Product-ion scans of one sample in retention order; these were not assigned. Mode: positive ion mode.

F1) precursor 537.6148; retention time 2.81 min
Peak|peak_mz|Int. %
1|471.0706|20
2|454.0658|15
3|453.0621|66
4|282.0308|50
5|264.0204|23
6|246.0100|9
7|208.0634|55
8|190.0531|33
9|163.0611|9
10|162.0588|100

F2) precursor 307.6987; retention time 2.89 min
Peak|peak_mz|Int. %
1|305.1600|54
2|272.1745|65
3|264.2095|88
4|221.1673|47
5|188.0743|48
6|175.1220|100
7|162.0596|46
8|110.0759|89
9|86.1016|81
10|70.0713|46

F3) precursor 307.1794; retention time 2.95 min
Peak|peak_mz|Int. %
1|221.0473|37
2|203.0370|51
3|175.1215|29
4|170.0998|52
5|137.0627|32
6|112.0914|100
7|110.0759|43
8|86.1015|27
9|84.0867|27
10|70.0706|67

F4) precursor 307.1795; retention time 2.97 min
Peak|peak_mz|Int. %
1|307.1783|20
2|175.1225|16
3|170.1004|43
4|137.0639|23
5|130.0895|15
6|112.0914|79
7|110.0754|27
8|86.1016|25
9|84.0863|21
10|70.0711|100

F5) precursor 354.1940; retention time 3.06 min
Peak|peak_mz|Int. %
1|308.2016|55
2|147.1151|34
3|146.0637|31
4|143.1228|25
5|136.0805|68
6|130.0898|27
7|129.1057|23
8|120.0851|100
9|110.0759|49
10|86.1015|59

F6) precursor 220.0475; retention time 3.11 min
Peak|peak_mz|Int. %
1|202.0204|42
2|186.0251|9
3|184.0101|25
4|147.0685|11
5|146.0637|100
6|145.0580|14
7|132.0485|17
8|130.0683|10
9|128.0533|54
10|107.0533|14

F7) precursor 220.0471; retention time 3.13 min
Peak|peak_mz|Int. %
1|202.0198|35
2|186.0250|12
3|184.0094|15
4|147.0654|10
5|146.0637|100
6|145.0561|9
7|132.0497|12
8|130.0701|11
9|128.0531|42
10|107.0542|21

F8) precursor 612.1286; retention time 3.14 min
Peak|peak_mz|Int. %
1|440.0853|6
2|439.0828|26
3|422.0743|25
4|421.0716|100
5|418.1280|5
6|284.0470|8
7|267.0393|6
8|266.0357|56
9|248.0253|31
10|230.0154|15

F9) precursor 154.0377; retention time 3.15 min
Peak|peak_mz|Int. %
1|147.0667|7
2|146.0646|52
3|144.0475|10
4|133.0555|12
5|132.0490|44
6|130.0681|51
7|129.0606|100
8|128.0535|80
9|117.0607|6
10|104.0534|20

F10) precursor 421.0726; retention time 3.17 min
Peak|peak_mz|Int. %
1|266.0363|100
2|248.0257|52
3|230.0149|28
4|227.1264|23
5|173.1333|24
6|146.0639|41
7|136.0801|54
8|120.0852|33
9|110.0758|22
10|86.1013|32

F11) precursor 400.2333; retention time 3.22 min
Peak|peak_mz|Int. %
1|201.1271|21
2|191.1225|26
3|183.1523|30
4|146.0634|24
5|136.0790|31
6|129.1073|44
7|120.0851|100
8|110.0748|31
9|86.1015|44
10|70.0711|23

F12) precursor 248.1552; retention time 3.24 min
Peak|peak_mz|Int. %
1|226.0975|15
2|225.0945|100
3|210.0708|14
4|155.1218|60
5|131.0532|12
6|120.0609|9
7|113.0757|11
8|112.1168|21
9|107.0537|13
10|84.0861|14

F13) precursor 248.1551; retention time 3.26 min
Peak|peak_mz|Int. %
1|226.0976|15
2|225.0939|100
3|210.0708|17
4|155.1220|67
5|131.0532|12
6|120.0612|10
7|113.0752|13
8|112.1163|27
9|107.0534|13
10|84.0859|16

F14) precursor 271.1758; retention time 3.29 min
Peak|peak_mz|Int. %
1|223.0308|14
2|191.0734|46
3|165.0945|20
4|163.0794|19
5|155.1217|52
6|150.0712|49
7|135.0482|17
8|121.0693|21
9|112.1166|37
10|107.0536|100

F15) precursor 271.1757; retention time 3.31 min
Peak|peak_mz|Int. %
1|223.0303|21
2|191.0740|42
3|165.0941|17
4|163.0788|23
5|155.1214|52
6|150.0712|59
7|135.0477|19
8|121.0696|20
9|112.1162|37
10|107.0534|100

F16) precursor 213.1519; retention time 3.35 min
Peak|peak_mz|Int. %
1|149.1368|5
2|136.1240|6
3|135.1211|100
4|133.1055|11
5|107.0900|16
6|105.0495|7
7|93.0745|28
8|91.0591|7
9|83.0541|5
10|79.0598|17

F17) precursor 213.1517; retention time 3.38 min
Peak|peak_mz|Int. %
1|149.1365|8
2|135.1208|100
3|133.1053|17
4|107.0908|19
5|105.0733|15
6|105.0493|8
7|93.0748|15
8|91.0592|13
9|83.0552|8
10|79.0606|19

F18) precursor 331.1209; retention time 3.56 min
Peak|peak_mz|Int. %
1|295.0989|8
2|259.1195|13
3|170.0870|6
4|165.0575|8
5|161.0639|31
6|152.0747|20
7|150.0673|8
8|149.0637|100
9|123.0480|33
10|121.0679|11

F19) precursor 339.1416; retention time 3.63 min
Peak|peak_mz|Int. %
1|254.1119|48
2|245.1076|56
3|228.1042|36
4|208.0520|28
5|172.0308|44
6|143.1214|48
7|121.0881|27
8|120.0850|100
9|116.0750|31
10|86.1021|61

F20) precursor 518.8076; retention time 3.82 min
Peak|peak_mz|Int. %
1|270.1481|26
2|263.1433|30
3|260.2010|27
4|239.1413|30
5|211.1481|67
6|147.1168|26
7|140.0750|49
8|120.0850|100
9|116.0753|41
10|86.1015|49

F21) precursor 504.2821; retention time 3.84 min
Peak|peak_mz|Int. %
1|444.1707|28
2|263.1413|100
3|244.1683|29
4|229.1579|34
5|214.1588|44
6|197.1316|29
7|159.0961|29
8|148.0077|88
9|120.0851|38
10|86.1012|28

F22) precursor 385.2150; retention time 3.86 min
Peak|peak_mz|Int. %
1|383.2090|8
2|238.1654|8
3|237.1625|40
4|221.1398|15
5|220.1369|100
6|180.1056|41
7|149.0639|10
8|120.0849|10
9|107.0534|45
10|72.0872|7

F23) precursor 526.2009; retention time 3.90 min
Peak|peak_mz|Int. %
1|526.2007|100
2|229.1573|7
3|227.1805|7
4|218.1051|10
5|201.1270|7
6|199.1844|12
7|155.0879|7
8|136.0789|10
9|120.0849|17
10|86.1012|17

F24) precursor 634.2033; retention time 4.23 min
Peak|peak_mz|Int. %
1|555.2516|3
2|554.2474|10
3|538.2381|8
4|537.2397|31
5|536.2361|100
6|534.2202|5

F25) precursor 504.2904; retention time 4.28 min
Peak|peak_mz|Int. %
1|382.2603|5
2|263.1417|27
3|241.1573|31
4|214.1656|12
5|213.1627|100
6|197.1324|6
7|169.1369|24
8|120.0851|22
9|116.0745|25
10|112.1166|14

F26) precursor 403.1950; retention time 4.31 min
Peak|peak_mz|Int. %
1|403.1967|79
2|345.1902|17
3|332.1783|19
4|331.1747|100
5|273.1703|9
6|273.1341|3
7|133.0710|4
8|120.0851|4
9|110.0748|4
10|79.0622|4

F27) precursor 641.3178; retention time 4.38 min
Peak|peak_mz|Int. %
1|641.3175|11
2|639.3043|8
3|542.2548|6
4|473.2485|14
5|472.2449|47
6|471.2373|9
7|470.2303|8
8|347.1609|16
9|346.1530|43
10|345.1468|100

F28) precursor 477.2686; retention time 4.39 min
Peak|peak_mz|Int. %
1|477.2673|100
2|406.2495|16
3|405.2481|71
4|369.1970|4
5|351.1865|5
6|187.1489|6
7|180.1066|3
8|126.0247|4
9|120.0852|6
10|86.1008|3

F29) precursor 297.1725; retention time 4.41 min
Peak|peak_mz|Int. %
1|286.1664|26
2|285.1617|100
3|269.1348|32
4|225.1398|35
5|211.1245|68
6|164.0741|44
7|136.0790|38
8|125.0897|44
9|124.0798|90
10|110.0657|35

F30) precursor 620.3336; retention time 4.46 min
Peak|peak_mz|Int. %
1|591.3178|40
2|472.2826|38
3|468.2492|33
4|467.2415|54
5|466.2348|100
6|455.2737|20
7|454.2708|46
8|373.1775|30
9|277.1936|50
10|206.1207|59

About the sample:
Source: Mus musculus
Acquired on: impact
Time: day 7 post-infection
Extract: 50% methanol
Health: Chagas disease (infected)
Latitude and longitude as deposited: 32.84 N, 117.26 W
Method: LC-MS C18 positive ESI, maXis Impact
Material: feces
Infection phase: post
Treatment: Trypanosoma cruzi infection (CL+Luc)
Keywords: Chagas, fecal, Trypanosoma cruzi
